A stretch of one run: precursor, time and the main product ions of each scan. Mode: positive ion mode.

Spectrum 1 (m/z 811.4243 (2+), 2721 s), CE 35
#m/z|Int.
666.2540|13
666.9714|4
680.2466|51
681.0080|14
722.7998|11
723.5110|5
728.5227|4
736.7738|100
737.4884|33
788.5131|24
793.3165|5
793.9517|7
802.0488|5
995.3712|4
1065.4514|5
1066.4463|8
1164.6000|8
1165.5187|20
1166.5732|5
1221.7277|4
1222.6110|6
1223.5612|4

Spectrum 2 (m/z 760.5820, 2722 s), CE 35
#m/z|Int.
335.2099|4
455.1672|4
457.1504|3
479.2879|7
480.4868|11
486.3629|3
490.2320|4
497.2982|6
504.3326|8
504.9571|3
547.1775|3
575.3746|100
576.0385|5
577.4496|7
598.3935|3
605.5164|3
619.5023|15
648.1712|4
662.1216|5
684.0712|4
712.6443|8
742.6179|11

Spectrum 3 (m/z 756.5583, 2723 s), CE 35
#m/z|Int.
278.9218|14
370.2767|23
478.4874|88
479.2855|52
496.5528|100
500.2825|52
521.3877|11
541.6285|21
563.2637|18
594.6442|11
603.6354|17
606.7705|23
615.3750|34
628.2653|32
638.2763|20
652.1926|14
658.4075|37
699.5650|26
722.3731|15
735.0198|46
737.9227|8
739.6842|44

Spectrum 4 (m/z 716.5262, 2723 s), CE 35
#m/z|Int.
575.4450|100

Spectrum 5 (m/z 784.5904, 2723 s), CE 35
#m/z|Int.
262.2307|4
339.3747|4
429.4397|4
502.3522|13
503.5580|4
504.4256|5
520.3311|7
522.2833|3
523.4626|10
548.0923|12
553.4302|24
622.2213|4
625.3963|7
626.7118|4
643.4745|100
661.5037|4
666.9023|5
672.5732|5
738.0262|8
740.5217|3
750.5244|5
766.3962|45

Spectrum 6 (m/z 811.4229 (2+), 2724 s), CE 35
#m/z|Int.
666.2545|19
666.9991|5
680.2507|47
680.9555|16
722.9093|15
728.0773|6
736.7603|100
737.4846|36
788.3909|20
789.1378|8
793.4026|5
794.0463|6
801.9921|5
995.4581|5
1065.3729|5
1066.4296|8
1164.4761|9
1165.4733|22
1166.5847|5
1221.4777|4
1222.5211|8
1223.5129|3

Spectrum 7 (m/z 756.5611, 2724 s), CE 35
#m/z|Int.
359.2006|18
425.0751|16
478.4915|11
496.3187|58
500.4063|100
501.5206|23
518.1899|25
573.4748|16
601.2941|20
606.4507|22
607.3038|19
615.5307|33
628.9169|24
640.8132|28
681.3570|33
707.3305|13
712.5703|43
713.5397|28
725.5403|24
732.7681|36
738.3561|37
739.3267|17

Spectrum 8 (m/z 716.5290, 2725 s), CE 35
#m/z|Int.
575.4673|100

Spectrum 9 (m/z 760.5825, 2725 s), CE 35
#m/z|Int.
220.8727|15
323.2841|40
454.9186|36
468.2118|44
469.1202|48
497.5738|16
498.2692|25
502.5986|43
504.4339|95
547.3277|100
575.2026|91
575.8588|35
577.4308|17
598.4236|24
617.3179|51
619.5014|51
662.6766|30
682.3005|32
712.8098|26
724.6135|15
742.7394|94
743.3557|24

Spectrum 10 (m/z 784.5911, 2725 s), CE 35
#m/z|Int.
286.9881|3
334.2972|6
387.3729|7
478.3195|5
500.9233|4
502.4027|6
503.9248|7
522.3508|20
531.9988|3
553.4116|11
554.7136|3
594.3444|3
599.6871|3
625.3455|3
643.3269|100
644.9908|7
666.2621|5
686.6577|7
723.0806|10
741.2007|3
748.6231|5
766.3226|15

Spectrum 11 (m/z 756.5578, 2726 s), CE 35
#m/z|Int.
318.3552|13
321.3763|7
453.9058|8
478.3000|86
494.2758|6
496.3552|60
500.4428|100
502.5965|15
515.2614|8
569.4323|10
574.2244|7
575.6146|33
584.4890|9
601.4998|14
606.7372|19
614.6948|37
615.5128|63
693.4231|18
713.4344|10
728.0635|9
734.7560|21
738.7398|16

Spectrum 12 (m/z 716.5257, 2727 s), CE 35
#m/z|Int.
575.4359|100

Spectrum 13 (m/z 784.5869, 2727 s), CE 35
#m/z|Int.
277.1605|7
369.3615|4
387.4745|4
403.2017|7
442.1912|4
477.3589|3
502.4310|25
504.3889|16
520.3514|16
522.4133|12
553.4570|21
571.7678|3
587.6807|3
601.3819|5
622.4111|4
625.0768|9
643.4733|100
644.5143|8
686.5751|7
735.2393|4
736.9200|3
766.1670|8

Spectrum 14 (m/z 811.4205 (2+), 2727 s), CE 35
#m/z|Int.
666.2161|13
666.9307|4
680.2665|50
680.9760|14
723.0180|16
728.0566|7
736.8271|100
737.5565|30
788.5234|24
793.6662|9
794.6344|3
801.9335|3
995.4641|4
1065.3264|5
1066.4467|7
1067.4739|3
1164.5533|8
1165.4630|16
1166.5342|7
1221.5032|3
1222.5345|8
1223.4774|3

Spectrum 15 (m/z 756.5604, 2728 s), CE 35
#m/z|Int.
366.8483|10
478.3961|60
496.4006|62
500.4214|100
505.4158|6
573.6403|14
575.4935|14
582.5114|7
594.8527|18
601.4933|9
606.9914|24
615.4684|28
616.2369|11
617.5854|6
623.5530|34
625.4456|5
628.4622|25
658.5580|16
696.3365|15
711.2543|7
717.4566|7
720.5534|7

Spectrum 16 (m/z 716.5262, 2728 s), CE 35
#m/z|Int.
575.4622|100

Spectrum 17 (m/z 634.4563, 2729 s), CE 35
#m/z|Int.
291.2927|6
335.1068|5
491.1283|4
529.2591|3
573.2792|3
617.2098|100

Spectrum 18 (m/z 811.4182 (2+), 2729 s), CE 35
#m/z|Int.
666.2515|12
666.9471|4
679.9003|15
680.5115|45
681.4650|3
722.8583|12
723.6705|3
727.8262|5
736.7752|100
737.4422|33
788.3464|16
788.9656|9
793.6338|9
801.9276|3
994.5543|4
995.4539|3
1065.3440|4
1066.4502|9
1164.6631|8
1165.5500|16
1166.5006|4
1222.4615|8

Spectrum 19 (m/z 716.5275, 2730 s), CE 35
#m/z|Int.
575.4039|100

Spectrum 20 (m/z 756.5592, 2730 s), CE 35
#m/z|Int.
258.1052|10
287.9578|34
354.3330|18
370.3891|16
478.4597|40
496.3390|72
500.4277|100
539.7507|19
573.6547|34
574.6361|13
575.7777|13
584.5546|16
606.9671|10
614.6982|16
615.3621|23
658.5892|47
696.6437|9
711.4957|34
712.3143|9
720.2259|8
724.6401|21
739.5402|14

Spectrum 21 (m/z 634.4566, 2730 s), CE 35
#m/z|Int.
265.0611|2
291.3416|6
335.0981|6
491.1829|4
529.2591|2
573.2631|3
617.1328|100

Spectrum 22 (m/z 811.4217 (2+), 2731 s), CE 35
#m/z|Int.
666.2111|19
667.0702|4
680.2839|57
681.0053|22
722.9360|19
728.1983|8
736.7991|100
737.4555|45
764.2746|3
788.4922|26
793.3619|5
794.0061|9
994.4353|4
995.4478|4
1065.4924|4
1066.5614|10
1164.5608|11
1165.5435|25
1166.5044|8
1221.4436|4
1222.5233|10
1223.7017|4

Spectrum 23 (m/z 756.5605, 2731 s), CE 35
#m/z|Int.
317.2576|13
349.2644|13
478.5182|100
496.3489|10
499.4387|9
500.3261|31
502.2915|22
518.0275|34
538.1870|22
573.4970|10
574.1320|12
575.4012|26
589.5279|15
606.6949|10
609.6854|39
635.2452|13
667.5751|12
695.0486|42
710.3874|12
712.2300|10
713.2280|13
715.8047|12

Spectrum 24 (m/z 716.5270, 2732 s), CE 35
#m/z|Int.
575.4990|100

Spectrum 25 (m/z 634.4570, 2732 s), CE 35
#m/z|Int.
221.0446|2
265.1074|2
291.2259|8
317.3425|2
335.1583|6
491.3184|6
529.1648|4
573.1658|3
617.2543|100

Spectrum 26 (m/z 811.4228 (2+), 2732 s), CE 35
#m/z|Int.
308.2438|3
666.2062|13
666.9260|5
680.2575|43
680.9783|14
722.9510|15
727.7155|4
736.3435|14
736.9809|100
737.9136|5
788.3376|16
789.1423|5
793.2987|6
794.1016|6
802.1064|4
995.4545|4
1065.4403|4
1066.4003|7
1164.4613|6
1165.4944|18
1166.4866|5
1222.5333|8

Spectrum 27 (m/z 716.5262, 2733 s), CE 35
#m/z|Int.
575.4463|100

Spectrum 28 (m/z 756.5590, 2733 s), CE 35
#m/z|Int.
313.2678|38
349.1907|19
352.3636|36
365.2110|13
420.3294|8
450.2891|27
474.1481|5
478.3176|36
496.3107|72
500.4946|100
502.5340|8
518.4481|71
573.4849|50
575.3014|25
601.6577|40
615.3088|39
665.8708|7
668.6285|48
713.4869|27
722.3049|30
734.8206|14
738.2108|25

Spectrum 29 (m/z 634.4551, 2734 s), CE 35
#m/z|Int.
291.3159|6
335.2697|4
491.1569|4
529.2021|3
573.2689|3
617.1607|100

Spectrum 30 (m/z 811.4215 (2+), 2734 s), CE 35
#m/z|Int.
308.2655|4
666.1784|13
666.9875|4
680.2230|48
681.0786|14
722.7650|16
723.4724|5
728.6058|3
736.7700|100
737.4706|33
788.2736|18
788.9893|8
793.6666|12
801.8105|4
995.4936|4
1065.5254|5
1066.5573|8
1164.5063|7
1165.5242|19
1166.5079|6
1221.4866|3
1222.5715|8

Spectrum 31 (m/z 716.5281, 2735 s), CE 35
#m/z|Int.
575.4190|100

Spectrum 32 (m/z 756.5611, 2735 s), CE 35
#m/z|Int.
317.2798|21
478.3142|40
496.1366|64
500.5737|100
502.4259|13
518.4465|29
543.4130|11
575.4496|33
584.2056|72
585.5943|11
594.8766|23
600.6006|19
606.7919|31
614.5474|32
615.4519|59
658.3828|31
696.7531|21
701.0849|22
713.6323|12
724.2099|10
734.6924|33
738.3936|41

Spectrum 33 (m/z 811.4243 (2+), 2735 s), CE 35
#m/z|Int.
308.2388|3
666.3740|11
679.7958|6
680.4965|43
722.8524|8
723.5347|3
727.7944|3
736.9675|100
737.9207|3
788.5377|21
794.0139|7
802.0845|3
995.4612|3
1065.5447|3
1066.5581|6
1164.5419|7
1165.5640|15
1166.6354|4
1221.5066|3
1222.5073|7
1223.4186|3

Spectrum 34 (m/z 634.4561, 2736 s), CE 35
#m/z|Int.
291.2388|7
335.0745|4
422.9370|2
491.2540|4
529.2863|3
573.1618|3
617.1760|100

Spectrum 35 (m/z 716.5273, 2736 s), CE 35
#m/z|Int.
575.3913|100

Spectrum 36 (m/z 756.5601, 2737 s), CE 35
#m/z|Int.
356.3576|19
449.3471|45
471.5710|21
478.4518|100
493.0512|14
494.4598|14
496.7057|31
500.3993|90
502.3152|85
518.4529|23
575.3798|25
606.9605|18
614.7387|25
672.3273|10
694.8581|40
711.1003|17
712.2686|16
715.9347|10
717.4696|13
734.0294|11
735.2300|59
738.6668|33

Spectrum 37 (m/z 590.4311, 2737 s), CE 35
#m/z|Int.
291.2720|7
335.0998|4
447.2023|5
485.1658|3
573.1884|100

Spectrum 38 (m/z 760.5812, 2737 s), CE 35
#m/z|Int.
393.2654|6
397.3679|12
416.7548|8
419.9983|5
474.6880|9
480.4501|10
496.2935|7
497.4221|16
498.3728|13
502.8607|5
503.4617|5
504.3978|15
547.2479|5
573.7114|4
575.4251|100
619.7155|13
628.4187|10
662.3950|33
674.1745|4
725.3033|11
738.5975|9
742.4755|14

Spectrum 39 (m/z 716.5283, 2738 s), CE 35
#m/z|Int.
575.4124|100

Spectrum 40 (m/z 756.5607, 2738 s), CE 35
#m/z|Int.
400.4044|61
418.7853|32
426.2502|18
455.1317|18
465.4614|23
478.4516|17
496.3198|37
499.6775|23
500.3817|59
507.4739|16
575.4985|45
594.6706|48
599.6791|19
600.4811|18
611.2424|20
614.4182|25
615.4472|100
631.5163|19
681.4284|28
721.4107|35
734.8997|33
738.7214|45

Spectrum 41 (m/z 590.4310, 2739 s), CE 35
#m/z|Int.
291.2150|8
335.0610|3
447.2328|4
485.1905|3
529.1709|2
573.1606|100

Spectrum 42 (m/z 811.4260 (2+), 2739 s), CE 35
#m/z|Int.
308.2605|3
666.4166|17
680.2469|49
681.0131|16
723.0396|16
728.0679|4
736.7925|100
737.4941|33
788.5622|25
793.6411|12
794.3890|3
802.0479|3
994.3408|3
995.4932|5
1065.4540|5
1066.4722|7
1164.5287|8
1165.5620|20
1166.5775|5
1221.4995|4
1222.4604|10
1223.4529|3

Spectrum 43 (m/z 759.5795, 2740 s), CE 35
#m/z|Int.
357.2697|12
411.0562|11
479.4672|42
496.3481|54
497.3663|56
501.9047|16
502.5639|54
503.3339|100
520.0995|26
535.3041|16
576.1201|26
577.4160|10
617.5891|6
618.4763|21
643.4993|5
659.2306|4
661.4286|9
727.9356|23
738.4660|26
741.6915|5
742.8493|8

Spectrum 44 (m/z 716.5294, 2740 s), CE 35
#m/z|Int.
575.4352|100

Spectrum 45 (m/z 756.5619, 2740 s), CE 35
#m/z|Int.
234.8677|9
407.9056|17
467.2837|17
478.4496|14
492.5780|7
496.3129|65
499.1731|11
500.6117|100
573.2214|8
575.4393|22
594.2509|16
595.2338|11
606.9267|14
613.8456|11
615.2911|10
636.7206|18
681.4048|18
711.2419|8
711.8618|20
713.4178|46
734.8172|47
738.4687|32

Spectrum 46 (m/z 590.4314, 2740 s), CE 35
#m/z|Int.
291.2427|8
335.0336|3
447.2237|4
573.1939|100

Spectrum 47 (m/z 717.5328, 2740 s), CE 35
#m/z|Int.
575.7064|19
576.4800|100

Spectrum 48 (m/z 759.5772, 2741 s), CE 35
#m/z|Int.
349.3276|8
457.1271|4
459.2342|5
478.5150|25
479.5049|14
496.3260|100
497.4578|22
502.5113|50
503.2861|58
503.8930|8
517.3921|5
521.1738|3
575.2624|13
576.6722|14
587.1596|12
630.3760|6
660.3679|9
661.1855|11
700.3071|7
717.9758|9
740.6176|4
741.2946|6

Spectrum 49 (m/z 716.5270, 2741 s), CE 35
#m/z|Int.
575.4059|100

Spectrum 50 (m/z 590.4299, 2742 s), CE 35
#m/z|Int.
291.2227|8
335.0049|2
447.1995|4
485.3062|2
529.2275|2
573.1644|100

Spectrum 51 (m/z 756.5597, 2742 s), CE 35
#m/z|Int.
299.6802|9
319.2203|12
338.3781|8
478.1921|45
496.3335|50
500.5010|100
502.2461|10
554.1431|15
575.3717|24
594.7405|10
606.5834|16
609.4470|13
614.5439|42
615.5364|28
629.4977|7
666.9506|7
681.2945|10
711.4061|43
724.8486|20
728.8652|9
739.5726|6
740.7546|16

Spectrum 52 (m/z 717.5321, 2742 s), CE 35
#m/z|Int.
575.5762|24
576.4426|100

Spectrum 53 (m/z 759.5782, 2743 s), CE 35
#m/z|Int.
335.1401|5
394.1024|22
396.3457|23
443.2482|6
478.2654|34
481.1959|7
492.2303|14
496.3482|29
497.3333|71
502.3085|100
503.2093|78
520.3098|26
531.7137|10
548.3703|7
599.4921|13
641.6826|3
685.2236|9
723.6851|18
732.9665|9
741.2956|17
741.9783|8

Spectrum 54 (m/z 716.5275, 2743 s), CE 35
#m/z|Int.
575.4734|100

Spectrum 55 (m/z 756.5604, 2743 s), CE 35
#m/z|Int.
271.1160|4
455.3016|15
478.2935|65
496.2461|23
496.8889|6
500.3297|100
502.4845|29
520.7307|5
572.1237|7
575.3658|20
576.5674|8
599.4756|26
613.1934|16
614.4028|21
615.5001|46
635.2586|8
644.3279|9
656.6167|6
680.0862|6
697.3587|4
711.3392|53
734.9971|27

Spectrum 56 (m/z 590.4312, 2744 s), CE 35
#m/z|Int.
291.3207|7
335.2216|3
447.1584|5
485.2765|2
573.1970|100

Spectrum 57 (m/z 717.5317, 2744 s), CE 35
#m/z|Int.
575.7216|15
576.4995|100

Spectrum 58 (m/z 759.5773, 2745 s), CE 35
#m/z|Int.
281.1877|7
420.4086|8
477.1624|11
478.4960|53
479.4698|36
496.2083|100
497.4214|20
502.2804|48
503.3263|42
520.1939|14
553.3493|4
570.2108|5
575.5571|4
618.7610|3
661.6336|11
678.2198|13
698.3561|8
737.7079|4
739.2133|3

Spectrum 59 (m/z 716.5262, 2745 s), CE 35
#m/z|Int.
575.4191|100

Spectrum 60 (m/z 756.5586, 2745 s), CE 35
#m/z|Int.
309.3375|20
314.1817|25
333.1021|12
431.2607|10
475.8321|25
478.2338|43
496.3553|95
500.3808|100
502.3533|19
528.2424|17
566.5992|20
573.3839|35
575.4478|18
601.5461|18
606.7320|51
628.6133|11
650.5305|12
699.5087|18
711.8688|30
712.7316|25
734.9588|20
739.6912|13

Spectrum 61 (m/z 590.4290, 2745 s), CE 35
#m/z|Int.
291.2634|8
335.1360|2
447.1154|4
485.1121|2
573.1530|100

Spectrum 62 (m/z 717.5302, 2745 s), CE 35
#m/z|Int.
575.7004|23
576.4783|100

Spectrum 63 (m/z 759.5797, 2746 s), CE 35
#m/z|Int.
281.1358|5
422.1494|12
423.2462|9
426.7432|24
478.4098|46
479.6715|15
496.4390|58
497.2606|84
502.5715|100
503.3538|57
520.4399|8
521.5064|12
546.9002|9
576.1677|23
576.8813|6
593.0312|10
643.3272|4
659.3445|22
661.3365|18
699.2457|7
709.3168|7
741.2351|3

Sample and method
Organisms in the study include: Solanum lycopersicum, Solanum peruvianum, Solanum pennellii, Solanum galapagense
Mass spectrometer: LTQ-FT (Thermo Fisher Scientific)
This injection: organism: Solanum lycopersicum; tissue: fruit; cultivar: Micro-Tom
Title: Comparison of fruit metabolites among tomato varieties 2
